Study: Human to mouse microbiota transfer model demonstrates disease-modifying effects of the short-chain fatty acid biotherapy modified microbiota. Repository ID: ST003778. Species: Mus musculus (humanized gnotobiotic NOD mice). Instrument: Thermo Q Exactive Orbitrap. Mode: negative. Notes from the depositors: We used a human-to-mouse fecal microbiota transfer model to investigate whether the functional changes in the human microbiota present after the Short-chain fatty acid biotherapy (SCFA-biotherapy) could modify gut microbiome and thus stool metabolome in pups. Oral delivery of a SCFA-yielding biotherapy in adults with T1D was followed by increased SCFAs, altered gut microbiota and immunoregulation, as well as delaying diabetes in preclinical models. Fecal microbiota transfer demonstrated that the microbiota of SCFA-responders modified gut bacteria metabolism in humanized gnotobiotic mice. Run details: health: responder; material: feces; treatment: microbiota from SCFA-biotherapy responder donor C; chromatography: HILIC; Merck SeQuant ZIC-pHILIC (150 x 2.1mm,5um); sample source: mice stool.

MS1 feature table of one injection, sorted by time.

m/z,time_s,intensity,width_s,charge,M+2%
213.041,461,2.2e6,9,-,-
189.077,461,2.2e6,6,-,-
367.212,461,2.1e6,10,-,-
246.077,461,2.1e6,10,-,-
289.092,461,2.0e6,7,-,-
266.127,461,1.8e6,7,-,-
200.093,461,1.7e6,20,-,-
367.102,461,1.7e6,4,-,-
175.061,461,1.6e6,5,-,-
182.046,461,1.5e6,8,-,-
119.017,461,1.2e6,7,-,-
171.030,462,2.0e6,14,-,-
168.067,462,1.8e6,12,-,-
200.056,462,1.3e6,9,-,-
221.012,462,9.0e5,5,-,-
362.136,462,8.2e5,6,-,-
332.045,463,7.9e5,6,-,-
299.126,463,7.4e5,5,-,-
220.073,464,1.9e6,8,-,-
313.106,464,7.4e5,11,-,-
277.072,465,2.0e6,14,-,-
289.063,465,1.4e6,17,-,-
280.236,465,1.1e6,60,-,-
256.236,465,6.5e5,83,-,-
360.109,465,5.7e5,17,-,-
112.986,465,5.2e5,26,-,-
385.172,465,5.0e5,35,-,-
363.145,466,8.5e5,13,-,-
166.014,466,6.7e5,11,-,-
281.126,466,6.2e5,53,-,-
134.061,467,1.1e6,9,-,-
188.056,467,8.7e5,17,-,-
350.124,467,3.9e5,11,-,-
283.265,468,7.1e5,99,-,-
459.129,468,7.1e5,13,-,-
219.078,468,7.0e5,10,-,-
313.141,468,5.4e5,26,-,-
426.160,468,4.7e5,11,-,-
356.098,468,4.6e5,8,-,-
249.088,469,1.2e6,12,-,-
373.129,469,5.7e5,15,-,-
347.146,469,5.1e5,96,-,-
194.082,469,3.9e5,16,-,-
265.108,470,1.2e6,10,-,-
354.119,470,5.2e5,31,-,-
513.329,470,4.6e5,78,-,-
289.566,470,4.2e5,19,-,-
381.111,470,4.1e5,7,-,-
491.125,471,1.8e6,14,1,-
229.083,471,8.3e5,15,-,-
171.066,471,3.9e5,45,-,-
245.058,471,9.6e5,7,-,-
114.069,471,7.8e5,8,-,-
174.049,471,6.5e5,16,-,-
218.013,471,4.3e5,11,-,-
366.118,471,4.0e5,15,-,-
137.036,471,3.5e5,11,-,-
197.013,471,3.1e5,6,-,-
256.094,472,8.8e5,13,-,-
609.264,472,8.0e5,23,-,-
191.083,472,5.3e5,9,-,-
120.053,472,5.2e5,11,-,-
352.221,472,4.1e5,5,-,-
453.213,472,3.5e5,6,-,-
473.363,472,3.5e5,19,-,-
271.131,472,2.8e5,6,-,-
129.056,473,1.7e6,26,-,-
154.051,473,8.9e5,21,-,-
267.146,473,6.2e5,20,-,-
203.035,473,5.7e5,10,-,-
228.034,473,3.9e5,19,-,-
251.103,474,1.2e6,23,-,-
254.114,474,5.2e5,31,-,-
417.082,474,5.2e5,15,-,-
234.088,474,5.0e5,18,-,-
330.119,474,3.6e5,8,-,-
340.140,474,3.6e5,6,-,-
368.134,474,3.6e5,55,-,-
298.129,474,2.9e5,5,-,-
296.078,474,2.9e5,7,-,-
349.152,475,1.1e6,17,-,-
187.038,475,8.9e5,12,-,-
189.056,475,6.7e5,14,-,-
465.235,475,4.5e5,31,-,-
184.044,475,3.9e5,8,-,-
677.496,475,3.7e5,14,-,-
287.126,475,3.6e5,14,-,-
226.018,475,3.6e5,15,-,-
403.123,475,3.4e5,9,-,-
149.047,475,3.3e5,5,-,-
260.077,475,2.9e5,7,-,-
168.999,476,1.4e6,9,-,-
153.031,476,5.2e5,14,-,-
162.056,476,4.0e5,10,-,-
195.077,476,3.7e5,23,-,-
196.028,476,3.5e5,24,-,-
219.088,476,3.3e5,14,-,-
307.082,476,3.3e5,12,-,-
291.049,476,3.3e5,6,-,-
251.077,476,3.1e5,13,-,-
165.079,477,9.2e5,12,-,-
173.082,477,7.0e5,36,-,-
397.171,477,5.3e5,21,-,-
201.023,477,5.1e5,9,-,-
151.007,477,4.1e5,8,-,-
329.183,477,4.0e5,12,-,-
261.135,477,3.9e5,15,-,-
118.041,477,3.2e5,7,-,-
235.072,477,3.0e5,19,-,-
240.099,477,2.5e5,5,-,-
349.002,478,6.5e5,21,-,-
109.041,478,4.5e5,19,-,-
233.032,478,3.7e5,9,-,-
133.050,478,2.9e5,5,-,-
125.900,479,8.5e5,145,-,-
332.122,479,6.7e5,17,-,-
234.077,479,3.8e5,6,-,-
304.129,479,3.5e5,8,-,-
169.098,479,3.5e5,67,-,-
323.124,480,1.5e6,20,1,-
238.035,480,1.2e6,12,-,-
358.198,480,4.7e5,15,-,-
286.129,480,4.5e5,38,-,-
313.105,480,4.4e5,15,-,-
116.934,480,3.4e5,46,-,-
288.085,480,3.3e5,13,-,-
283.094,480,3.2e5,11,-,-
554.140,480,1.5e6,21,1,-
333.097,480,1.1e6,14,-,-
190.065,480,9.6e5,11,-,-
253.108,480,9.1e5,13,-,-
240.060,480,7.1e5,15,-,-
179.070,480,5.7e5,24,-,-
261.098,480,5.7e5,26,-,-
326.124,480,4.8e5,22,-,-
609.766,480,4.5e5,19,-,-
301.107,480,3.6e5,15,-,-
238.083,480,3.1e5,8,-,-
224.040,480,2.6e5,5,-,-
181.018,481,2.4e6,14,-,-
301.056,481,2.2e6,14,-,-
262.086,481,9.7e5,12,-,-
193.098,481,8.3e5,14,-,-
190.080,481,5.7e5,9,-,-
221.013,481,5.4e5,15,-,-
311.105,481,4.9e5,20,-,-
163.040,481,4.4e5,11,-,-
266.089,481,3.9e5,15,-,-
274.141,481,3.8e5,12,-,-
96.970,481,3.7e5,10,-,-
253.217,481,3.3e5,7,-,-
339.156,481,2.9e5,8,-,-
337.092,481,2.9e5,5,-,-
190.033,482,1.8e6,12,1,-
272.076,482,1.6e6,20,-,-
316.082,482,1.3e6,14,1,-
123.902,482,1.2e6,148,-,-
285.097,482,4.1e5,22,-,-
328.104,482,3.9e5,47,-,-
398.143,482,3.7e5,14,-,-
111.045,482,3.5e5,14,-,-
116.050,482,3.5e5,13,-,-
274.034,482,3.2e5,12,-,-
218.075,482,3.0e5,7,-,-
342.119,482,2.8e5,16,-,-
113.061,482,2.8e5,10,-,-
271.095,482,2.8e5,5,-,-
328.086,483,2.3e6,19,-,-
190.037,483,1.4e6,11,-,-
361.128,483,1.3e6,18,-,-
364.163,483,9.3e5,36,-,-
172.040,483,4.1e5,9,-,-
804.447,483,4.0e5,8,-,-
305.614,483,3.8e5,13,-,-
179.083,483,3.8e5,24,-,-
595.130,483,3.6e5,9,-,-
376.104,483,3.1e5,6,-,-
164.035,483,2.9e5,20,-,-
303.145,483,2.8e5,27,-,-
131.037,484,6.6e5,9,-,-
277.217,484,5.7e5,75,-,-
326.088,484,4.8e5,22,-,-
318.167,484,4.7e5,36,-,-
309.110,484,4.3e5,41,-,-
271.130,484,4.2e5,37,-,-
169.018,484,4.1e5,8,-,-
412.154,484,3.5e5,15,-,-
266.103,484,3.0e5,24,-,-
315.071,484,2.8e5,12,-,-
255.072,484,2.7e5,7,-,-
144.045,485,2.3e6,15,-,-
94.981,485,1.8e6,160,-,-
152.986,485,7.9e5,10,-,-
199.072,485,6.5e5,35,-,-
282.029,485,5.1e5,7,-,-
359.097,485,5.0e5,22,-,-
351.181,485,4.2e5,19,-,-
228.051,485,4.0e5,39,-,-
252.025,485,2.9e5,10,-,-
341.147,486,1.8e6,42,1,-
258.145,486,1.3e6,55,-,-
311.077,486,1.0e6,21,-,-
216.060,486,7.2e5,17,-,-
217.091,486,6.8e5,34,-,-
154.981,486,5.1e5,29,-,-
615.391,486,4.8e5,24,-,-
278.068,486,4.2e5,24,-,-
403.090,486,3.1e5,7,-,-
289.107,486,2.7e5,7,-,-
284.161,486,2.3e5,13,-,-
184.109,487,2.1e6,12,-,-
247.028,487,5.0e5,44,-,-
173.997,487,4.0e5,21,-,-
610.233,487,3.8e5,20,-,-
403.124,487,3.5e5,19,-,-
301.036,487,3.0e5,32,-,-
223.072,487,2.9e5,45,-,-
311.124,488,2.3e6,22,1,-
245.012,488,5.5e5,18,-,-
247.072,488,5.0e5,38,-,-
205.035,488,3.6e5,14,-,-
211.008,488,3.6e5,45,-,-
633.294,488,3.4e5,14,-,-
227.067,489,2.5e6,13,-,-
175.025,489,1.7e6,15,-,-
675.389,489,1.3e6,21,1,-
139.004,489,8.2e5,36,-,-
207.039,489,6.8e5,11,-,-
210.016,489,5.0e5,52,-,-
168.030,489,4.8e5,26,-,-
325.141,489,3.2e5,16,-,-
185.082,489,2.9e5,28,-,-
366.119,489,2.8e5,32,-,-
162.056,490,7.1e5,13,-,-
218.013,490,4.9e5,14,-,-
177.041,490,3.9e5,9,-,-
227.093,490,3.5e5,36,-,-
167.046,490,3.2e5,15,-,-
290.066,490,3.1e5,12,-,-
187.080,490,2.8e5,12,-,-
206.013,490,1.5e6,12,-,-
305.115,490,9.5e5,22,-,-
232.047,490,6.2e5,14,-,-
251.023,490,6.2e5,18,-,-
255.088,491,2.5e6,21,-,-
180.030,491,3.1e5,17,-,-
247.061,492,6.1e5,15,-,-
218.122,492,4.3e5,31,-,-
228.070,492,2.9e5,11,-,-
237.088,492,2.6e5,22,-,-
242.067,493,1.6e6,22,-,-
202.072,493,1.5e6,78,-,-
381.192,493,6.5e5,24,-,-
331.083,493,5.5e5,19,-,-
258.063,493,3.9e5,12,-,-
135.045,493,3.7e5,25,-,-
365.167,493,3.0e5,8,-,-
394.114,493,2.8e5,47,-,-
211.098,493,2.6e5,10,-,-
376.152,494,3.1e5,70,-,-
267.098,494,2.8e5,10,-,-
134.047,494,2.6e5,15,-,-
205.018,494,2.6e5,13,-,-
275.091,494,2.5e5,29,-,-
140.035,494,2.5e5,12,-,-
222.125,495,5.4e5,35,-,-
152.072,495,5.3e5,22,-,-
123.045,495,4.4e5,23,-,-
215.104,495,3.9e5,48,-,-
209.082,495,3.7e5,18,-,-
321.145,495,2.9e5,24,-,-
239.067,495,2.7e5,31,-,-
131.083,496,8.9e5,11,-,-
371.062,496,4.5e5,23,-,-
231.098,496,4.3e5,39,-,-
170.046,496,3.6e5,40,-,-
267.018,496,3.5e5,22,-,-
225.113,496,2.8e5,17,-,-
253.217,496,2.5e5,14,-,-
333.134,497,2.1e6,17,-,-
382.116,497,2.9e5,9,-,-
145.014,498,1.7e6,14,-,-
211.028,498,1.6e6,13,-,-
167.035,498,1.4e6,15,-,-
163.007,498,6.3e5,12,-,-
260.959,498,4.9e5,14,-,-
258.044,498,4.8e5,14,-,-
239.092,498,4.6e5,25,-,-
332.099,498,4.0e5,27,-,-
234.077,498,3.8e5,35,-,-
442.194,498,3.2e5,50,-,-
412.184,498,3.1e5,35,-,-
258.961,499,4.6e5,13,-,-
260.077,499,3.4e5,15,-,-
186.041,500,3.3e5,28,-,-
236.023,500,3.0e5,12,-,-
293.067,500,2.6e5,36,-,-
160.061,500,1.2e6,28,-,-
399.082,500,7.5e5,15,-,-
158.046,500,5.6e5,60,-,-
315.168,500,5.4e5,34,-,-
350.184,500,4.4e5,19,-,-
334.139,500,4.1e5,28,-,-
197.057,500,4.0e5,56,-,-
271.094,500,3.5e5,21,-,-
136.040,500,2.9e5,21,-,-
263.077,500,2.6e5,12,-,-
350.125,500,2.5e5,26,-,-
226.018,500,2.4e5,7,-,-
127.004,500,2.3e5,6,-,-
179.092,501,2.3e6,14,1,17
379.177,501,4.9e5,25,-,-
323.098,502,6.0e5,32,-,-
152.035,502,4.0e5,27,-,-
289.566,502,3.8e5,37,-,-
288.082,502,3.0e5,22,-,-
398.140,502,2.9e5,28,-,-
237.077,502,2.9e5,20,-,-
487.306,502,2.8e5,5,-,-
235.119,503,2.5e5,22,-,-
141.019,504,1.1e6,16,-,-
348.120,504,8.8e5,16,-,-
313.092,504,2.7e5,38,-,-
300.073,505,4.1e5,36,-,-
126.067,505,3.5e5,11,-,-
224.067,505,3.4e5,33,-,-
301.141,505,3.1e5,28,-,-
131.071,505,2.9e5,23,-,-
463.088,505,2.7e5,13,-,-
388.172,505,2.3e5,8,-,-
103.040,506,6.3e5,23,-,-
359.115,506,5.4e5,17,-,-
113.036,506,2.6e5,41,-,-
215.093,506,2.5e5,24,-,-
154.062,507,1.1e6,22,-,-
300.108,507,4.1e5,41,-,-
99.009,507,2.9e5,23,-,-
384.130,507,2.3e5,17,-,-
201.040,508,1.9e6,57,-,-
216.051,508,1.7e6,18,-,-
461.108,508,1.1e6,27,1,-
267.124,508,8.1e5,55,-,-
399.101,508,7.1e5,12,-,-
233.013,508,4.0e5,19,-,-
314.137,509,1.1e6,29,-,-
579.135,509,8.1e5,65,1,-
169.014,509,5.4e5,16,-,-
155.071,509,4.7e5,39,-,-
440.149,509,4.3e5,17,-,-
167.046,509,4.0e5,17,-,-
277.119,509,2.6e5,13,-,-
184.025,510,3.6e5,16,-,-
415.181,510,2.8e5,16,-,-
333.192,510,2.3e5,12,-,-
276.098,510,3.6e5,13,-,-
251.056,511,1.5e6,17,-,-
302.081,511,1.0e6,18,-,-
249.088,511,9.1e5,21,-,-
563.151,511,8.9e5,14,-,-
183.030,511,6.7e5,20,-,-
185.065,511,5.8e5,20,-,-
220.028,511,3.8e5,16,-,-
326.088,511,2.7e5,31,-,-
367.103,511,2.6e5,6,-,-
489.199,511,2.5e5,11,-,-
296.113,511,2.4e5,24,-,-
343.131,511,2.4e5,16,-,-
283.064,512,2.5e6,27,-,-
190.073,512,9.9e5,20,-,-
136.991,512,7.3e5,12,-,-
111.009,512,4.2e5,21,-,-
439.172,512,3.0e5,28,-,-
253.217,512,2.3e5,13,-,-
243.099,513,5.5e5,24,-,-
356.094,513,3.7e5,16,-,-
126.953,513,3.6e5,12,-,-
192.067,514,1.3e6,17,-,-
371.158,514,1.0e6,29,-,-
221.013,514,8.0e5,16,-,-
617.263,514,5.9e5,21,-,-
385.142,514,3.9e5,17,-,-
114.056,515,8.6e5,14,-,-
178.051,515,5.3e5,19,-,-
212.093,515,4.8e5,43,-,-
375.131,515,4.0e5,36,-,-
282.146,515,2.6e5,26,-,-
269.078,515,2.6e5,26,-,-
414.086,515,2.4e5,6,-,-
206.997,516,8.1e5,15,-,-
283.566,516,7.9e5,23,-,-
299.125,516,5.8e5,35,-,-
333.028,516,4.4e5,17,-,-
284.090,516,4.1e5,22,-,-
242.078,516,3.4e5,50,-,-
133.058,516,3.4e5,27,-,-
347.113,516,3.3e5,14,-,-
253.083,516,2.8e5,13,-,-
329.087,516,2.8e5,9,-,-
385.171,516,2.7e5,16,-,-
244.047,516,2.4e5,11,-,-
